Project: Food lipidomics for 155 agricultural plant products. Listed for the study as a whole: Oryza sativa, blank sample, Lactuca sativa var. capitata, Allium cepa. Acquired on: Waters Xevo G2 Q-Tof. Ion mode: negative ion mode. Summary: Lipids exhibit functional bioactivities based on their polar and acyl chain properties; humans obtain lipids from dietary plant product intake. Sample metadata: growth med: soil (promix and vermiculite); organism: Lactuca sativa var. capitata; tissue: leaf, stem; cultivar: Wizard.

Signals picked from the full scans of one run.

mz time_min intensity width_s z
760.247 2.70 5.4e2 2 1
199.810 2.70 3.5e2 1 -
995.559 2.71 6.1e2 3 1
1030.558 2.71 4.5e2 1 -
988.557 2.71 5.6e2 1 -
635.384 2.71 5.1e2 3 1
123.056 2.71 2.4e2 2 -
764.255 2.71 2.0e2 4 -
985.536 2.71 1.8e2 2 -
646.426 2.72 4.3e2 1 -
762.247 2.72 3.9e2 3 -
949.549 2.72 3.6e2 4 -
952.586 2.72 3.2e2 2 -
221.846 2.72 2.7e2 2 -
1049.531 2.72 3.3e2 5 -
769.477 2.72 2.3e2 2 -
134.868 2.72 1.9e2 3 -
732.458 2.73 2.0e2 1 -
998.595 2.73 3.0e2 3 -
672.474 2.73 3.0e2 1 -
1012.551 2.73 2.3e2 2 -
144.882 2.73 1.8e2 3 -
831.493 2.74 5.2e2 1 -
1014.554 2.74 4.2e2 2 -
671.464 2.74 3.9e2 3 -
696.474 2.74 2.7e2 2 -
1030.570 2.74 2.3e2 3 -
732.436 2.74 2.4e2 3 -
856.536 2.74 1.9e2 3 -
221.841 2.75 3.4e2 2 -
848.531 2.76 5.0e2 3 -
162.839 2.76 4.1e2 6 -
255.225 2.76 2.7e2 3 -
558.106 2.76 1.7e2 2 -
141.870 2.77 3.6e2 1 -
328.264 2.77 3.3e2 2 -
755.449 2.77 1.7e2 5 -
693.444 2.77 4.6e2 5 -
144.885 2.77 2.1e2 3 -
143.866 2.77 1.8e2 3 -
758.480 2.78 4.6e2 1 -
800.496 2.78 2.4e2 1 -
148.052 2.78 1.9e2 2 -
858.552 2.78 1.7e2 2 -
773.468 2.78 3.8e2 3 -
870.478 2.79 4.2e2 3 -
858.436 2.79 4.0e2 2 -
857.536 2.79 2.8e2 1 -
880.426 2.79 2.5e2 4 -
829.498 2.79 2.1e2 2 -
896.477 2.79 1.8e2 2 -
757.467 2.80 5.9e2 3 -
858.453 2.80 6.0e2 1 -
762.498 2.80 3.7e2 3 -
645.419 2.80 3.0e2 2 -
838.539 2.81 2.7e2 2 -
759.469 2.81 2.2e2 2 -
671.462 2.81 5.6e2 4 -
857.548 2.81 2.2e2 2 -
201.797 2.82 2.2e2 2 -
697.498 2.82 1.6e2 1 -
954.555 2.82 2.2e2 2 -
859.442 2.82 4.1e2 2 -
162.840 2.82 3.5e2 5 -
144.881 2.83 2.4e2 2 -
322.714 2.83 2.3e2 3 -
759.489 2.84 2.5e2 2 -
775.474 2.84 2.5e2 1 -
187.861 2.84 1.8e2 3 -
180.841 2.85 6.6e2 5 -
694.447 2.85 1.9e2 5 -
786.498 2.85 4.0e2 3 -
645.414 2.85 2.0e2 2 -
776.494 2.85 1.7e2 2 -
160.842 2.85 4.3e2 2 -
827.499 2.86 3.0e2 2 -
672.465 2.86 2.2e2 1 -
745.460 2.86 4.8e2 3 -
762.252 2.87 4.5e2 2 -
696.461 2.87 2.8e2 1 -
944.578 2.87 4.1e2 4 -
760.246 2.87 3.8e2 2 -
322.717 2.87 2.6e2 4 -
865.572 2.87 2.3e2 2 -
137.011 2.87 1.9e2 4 -
745.474 2.87 1.6e2 2 -
142.881 2.87 6.8e2 2 -
219.847 2.88 5.8e2 3 -
760.236 2.88 3.7e2 2 -
760.486 2.88 2.5e2 4 -
257.818 2.88 2.4e2 2 -
180.838 2.88 5.8e2 2 -
693.455 2.88 4.1e2 6 -
987.545 2.88 3.4e2 2 1
838.507 2.88 3.0e2 2 -
144.881 2.89 2.8e2 2 -
691.435 2.89 1.8e2 2 -
256.239 2.89 5.2e2 1 -
787.488 2.89 2.8e2 3 -
886.536 2.89 2.2e2 3 -
1000.585 2.89 1.7e2 1 -
697.466 2.89 1.6e2 2 -
634.407 2.89 1.5e2 2 -
954.504 2.90 3.7e2 1 -
827.515 2.90 2.0e2 1 -
760.275 2.90 1.6e2 2 -
255.823 2.90 3.2e2 3 -
162.836 2.91 2.5e2 3 -
998.569 2.91 2.4e2 4 -
160.837 2.91 1.7e2 3 -
320.717 2.91 4.0e2 2 -
221.840 2.92 4.2e2 3 -
106.041 2.92 2.4e2 3 -
862.542 2.92 2.3e2 3 -
914.399 2.92 2.2e2 1 -
107.025 2.92 2.0e2 2 -
757.462 2.92 4.1e2 3 -
695.467 2.92 3.6e2 4 1
865.519 2.92 3.4e2 2 -
144.884 2.92 2.3e2 2 -
924.511 2.92 2.2e2 2 -
669.456 2.92 2.9e2 2 -
872.456 2.92 1.6e2 3 -
845.512 2.92 1.6e2 4 -
180.841 2.93 6.6e2 2 -
807.507 2.93 3.8e2 2 -
790.504 2.93 3.5e2 2 -
691.431 2.93 2.3e2 1 -
1597.348 2.93 2.3e2 2 -
790.521 2.94 4.4e2 3 -
919.514 2.94 3.8e2 1 -
144.880 2.94 2.8e2 3 -
759.463 2.94 3.1e2 2 -
513.305 2.94 2.1e2 4 -
882.548 2.94 1.7e2 2 -
769.468 2.94 1.6e2 1 -
879.519 2.95 2.2e2 1 -
527.288 2.95 2.0e2 2 -
997.584 2.95 3.9e2 5 -
865.546 2.95 3.5e2 2 -
123.056 2.95 3.4e2 2 -
888.491 2.95 6.0e2 4 -
838.520 2.95 4.7e2 1 -
219.844 2.95 3.8e2 2 -
788.514 2.95 3.6e2 1 -
849.498 2.95 2.5e2 2 -
134.038 2.95 2.2e2 3 -
813.525 2.95 1.6e2 3 -
277.219 2.95 1.6e2 2 -
810.448 2.95 1.6e2 3 -
850.495 2.96 5.4e2 2 -
828.488 2.96 3.1e2 4 -
904.486 2.96 2.8e2 2 -
902.561 2.96 1.9e2 1 -
914.379 2.96 1.8e2 1 -
887.484 2.97 5.8e2 5 -
605.406 2.97 5.4e2 3 -
693.440 2.97 5.0e2 3 -
199.809 2.97 4.1e2 3 -
341.266 2.97 3.6e2 2 -
905.478 2.97 2.7e2 3 -
879.530 2.97 2.0e2 2 -
199.804 2.97 5.4e2 6 -
823.472 2.97 5.2e2 3 -
874.529 2.97 2.9e2 2 -
160.842 2.97 2.3e2 2 -
257.815 2.97 2.1e2 2 -
909.486 2.97 1.7e2 1 -
255.225 2.98 1.7e2 2 -
832.495 2.98 5.5e2 1 -
824.487 2.98 4.1e2 2 -
606.407 2.98 2.0e2 3 -
341.274 2.99 2.3e2 2 -
1025.635 2.99 2.2e2 1 -
758.468 2.99 2.0e2 2 -
281.251 2.99 5.0e2 3 -
850.513 3.00 4.9e2 3 -
847.495 3.00 2.4e2 1 -
831.494 3.00 5.3e2 3 -
134.867 3.00 1.7e2 1 -
832.552 3.00 1.7e2 3 -
833.532 3.01 6.4e2 2 -
826.489 3.01 4.1e2 2 -
777.498 3.01 2.7e2 2 -
605.397 3.01 2.2e2 1 -
137.011 3.01 2.2e2 3 -
694.451 3.02 3.1e2 3 -
762.250 3.02 2.4e2 1 -
255.819 3.02 2.4e2 2 -
221.843 3.02 3.6e2 1 -
834.515 3.02 2.4e2 3 -
788.511 3.02 1.6e2 2 -
930.612 3.02 1.6e2 1 -
757.471 3.03 3.8e2 3 1
696.478 3.03 2.9e2 2 -
160.845 3.03 3.5e2 3 -
856.528 3.03 3.5e2 3 -
691.433 3.03 2.7e2 2 -
777.480 3.03 2.0e2 1 -
833.518 3.04 5.7e2 3 -
162.839 3.04 2.6e2 2 -
947.606 3.05 6.4e2 2 -
866.592 3.05 3.0e2 5 -
669.430 3.05 2.7e2 3 -
164.838 3.05 2.3e2 3 -
760.261 3.05 2.3e2 2 -
936.581 3.05 2.0e2 5 -
837.529 3.05 1.9e2 2 -
947.593 3.05 6.2e2 3 -
219.849 3.05 3.3e2 3 -
851.535 3.05 1.6e2 2 -
843.565 3.05 5.1e2 3 -
672.467 3.05 3.3e2 5 -
320.714 3.05 3.0e2 3 -
912.580 3.05 2.6e2 4 -
963.589 3.05 1.7e2 2 -
824.477 3.06 4.9e2 5 -
884.565 3.06 3.6e2 3 1
981.565 3.06 3.0e2 3 -
144.883 3.06 2.5e2 3 -
958.534 3.06 1.6e2 4 -
945.579 3.06 4.0e2 3 -
824.539 3.06 3.6e2 4 1
770.475 3.06 3.4e2 5 -
916.512 3.07 1.9e2 3 -
956.520 3.10 6.8e2 3 -
940.527 3.10 2.7e2 4 -
948.607 3.10 2.5e2 6 -
920.552 3.10 2.4e2 4 -
160.836 3.10 2.3e2 4 -
927.550 3.10 1.8e2 4 -
998.570 3.10 1.7e2 4 -
929.580 3.10 2.0e2 5 -
846.516 3.10 1.6e2 4 -
766.527 3.11 2.9e2 2 -
221.844 3.11 2.6e2 5 -
816.530 3.11 5.3e2 3 -
322.712 3.12 3.6e2 2 -
1000.592 3.12 1.9e2 2 -
946.613 3.12 4.3e2 1 -
832.541 3.12 4.1e2 3 -
807.529 3.12 2.7e2 2 -
694.451 3.12 2.4e2 6 -
827.499 3.13 4.7e2 2 -
853.524 3.13 4.4e2 2 -
825.489 3.13 4.2e2 3 -
1002.644 3.13 3.8e2 1 -
790.526 3.13 1.8e2 2 -
825.512 3.13 5.7e2 4 -
817.551 3.13 3.4e2 4 -
826.480 3.13 3.1e2 2 -
887.489 3.13 3.0e2 2 -
788.518 3.13 2.3e2 3 -
827.513 3.14 4.6e2 3 -
806.523 3.14 3.6e2 3 -
843.538 3.14 3.3e2 3 -
829.520 3.14 3.3e2 2 -
885.563 3.14 2.7e2 3 -
1001.650 3.14 2.5e2 3 -
770.493 3.14 2.2e2 2 -
833.518 3.15 3.4e2 2 -
822.528 3.16 5.4e2 4 -
695.467 3.16 4.6e2 3 -
824.535 3.16 2.6e2 4 -
612.396 3.16 2.3e2 5 -
927.567 3.16 2.0e2 2 -
199.806 3.16 4.5e2 3 -
162.837 3.16 2.2e2 5 -
106.041 3.16 2.2e2 3 -
850.518 3.16 1.8e2 2 -
771.509 3.17 2.7e2 3 -
324.712 3.17 2.6e2 4 -
979.339 3.18 3.9e2 4 -
978.410 3.18 3.0e2 2 -
322.712 3.18 2.8e2 5 -
922.588 3.18 2.7e2 2 -
148.050 3.18 2.4e2 3 -
905.470 3.19 1.8e2 5 -
182.835 3.19 1.6e2 3 -
906.626 3.21 2.4e2 4 -
837.800 3.21 1.7e2 5 -
789.470 3.23 2.6e2 4 -
855.472 3.23 2.1e2 4 -
827.480 3.23 1.6e2 4 -
853.492 3.24 6.6e2 4 -
799.475 3.24 3.4e2 7 -
195.810 3.26 6.2e2 5 -
819.564 3.26 4.4e2 6 -
800.553 3.28 3.6e2 12 -
796.533 3.28 2.8e2 5 -
485.292 3.28 1.9e2 9 -
665.418 3.29 6.8e2 4 -
671.468 3.29 4.2e2 12 -
673.474 3.31 2.4e2 4 -
696.471 3.31 2.2e2 12 -
912.612 3.31 2.1e2 6 -
759.484 3.31 1.8e2 4 -
835.448 3.31 1.8e2 3 -
694.450 3.31 1.8e2 6 -
197.808 3.32 6.3e2 7 -
144.879 3.32 2.6e2 4 -
829.488 3.33 6.3e2 6 -
834.544 3.33 5.8e2 4 -
816.544 3.33 5.3e2 3 -
142.885 3.33 2.4e2 4 -
897.330 3.33 1.8e2 6 -
736.268 3.33 1.7e2 8 -
199.806 3.34 5.0e2 7 -
928.589 3.34 4.2e2 3 -
625.410 3.34 1.6e2 6 -
219.848 3.34 3.2e2 4 -
907.489 3.36 4.2e2 6 -
320.715 3.37 3.9e2 15 -
848.561 3.38 6.1e2 5 -
322.713 3.38 2.9e2 6 -
771.518 3.40 3.8e2 7 -
772.507 3.40 2.7e2 6 -
727.454 3.41 4.0e2 3 -
886.580 3.41 3.4e2 4 -
958.554 3.41 2.4e2 5 -
787.512 3.41 2.2e2 7 -
712.496 3.41 2.0e2 5 -
635.454 3.43 5.7e2 3 -
828.489 3.43 3.5e2 5 -
136.056 3.43 1.6e2 5 -
843.496 3.44 6.1e2 2 -
953.439 3.44 2.1e2 5 -
160.842 3.44 2.0e2 5 -
806.494 3.45 4.1e2 4 -
693.450 3.45 2.8e2 7 -
1024.564 3.45 2.2e2 6 -
951.526 3.45 2.0e2 9 -
174.957 3.45 1.9e2 3 -
888.607 3.45 1.7e2 6 -
647.454 3.46 3.7e2 5 -
972.552 3.48 4.7e2 8 -
801.546 3.48 4.7e2 6 -
904.588 3.48 3.0e2 6 -
1000.577 3.50 6.3e2 7 -
793.507 3.50 3.0e2 6 -
657.346 3.53 3.7e2 5 -
772.507 3.64 6.3e2 6 -
821.512 3.66 4.5e2 10 -
1415.939 3.66 1.7e2 10 -
657.453 3.69 5.3e2 16 -
974.553 3.69 3.6e2 6 -
805.427 3.69 3.2e2 7 -
695.466 3.69 3.2e2 16 -
885.379 3.69 3.1e2 7 -
1463.981 3.72 4.2e2 11 -
887.356 3.72 3.8e2 14 -
816.527 3.79 4.2e2 10 -
1552.084 3.79 3.2e2 10 -
786.526 3.79 3.2e2 12 -
671.470 3.86 6.8e2 18 -
686.477 3.86 4.4e2 8 -
180.842 3.89 4.7e2 6 -
813.526 3.89 4.5e2 12 -
758.499 3.92 5.3e2 17 -
799.557 3.92 4.3e2 17 -
1466.055 3.92 3.3e2 19 -
772.510 3.92 1.9e2 10 -
759.512 3.96 2.9e2 11 -
1465.025 3.98 6.1e2 12 -
815.565 3.98 3.8e2 11 -
1497.063 4.02 3.9e2 16 -
768.515 4.02 3.0e2 12 -
976.624 4.06 5.1e2 6 -
1398.990 4.06 2.6e2 9 -
709.471 4.08 5.1e2 6 -
142.884 4.08 2.0e2 13 -
852.560 4.10 5.0e2 8 -
872.609 4.10 4.9e2 7 -
833.521 4.10 2.9e2 8 -
1004.611 4.10 2.6e2 7 -
853.574 4.12 6.2e2 5 -
942.624 4.12 4.0e2 7 -
735.515 4.12 3.6e2 4 -
709.486 4.13 4.5e2 4 -
1584.118 4.13 3.0e2 6 1
744.545 4.13 2.7e2 4 -
948.588 4.13 2.5e2 6 -
144.881 4.13 2.1e2 32 -
803.717 4.15 3.6e2 8 -
699.494 4.17 3.9e2 9 -
918.643 4.17 3.4e2 5 1
1497.049 4.19 4.1e2 12 -
838.569 4.19 2.3e2 9 -
1496.074 4.21 6.6e2 9 -
1582.113 4.21 5.2e2 7 -
777.561 4.21 4.8e2 8 -
485.282 4.21 2.3e2 8 -
807.538 4.23 2.6e2 13 -
1498.080 4.26 5.2e2 9 -
617.522 4.26 2.8e2 11 -
1586.143 4.28 4.3e2 8 1
1456.058 4.28 1.9e2 7 -
748.521 4.30 5.4e2 6 -
980.606 4.30 4.4e2 12 -
983.507 4.30 3.0e2 6 -
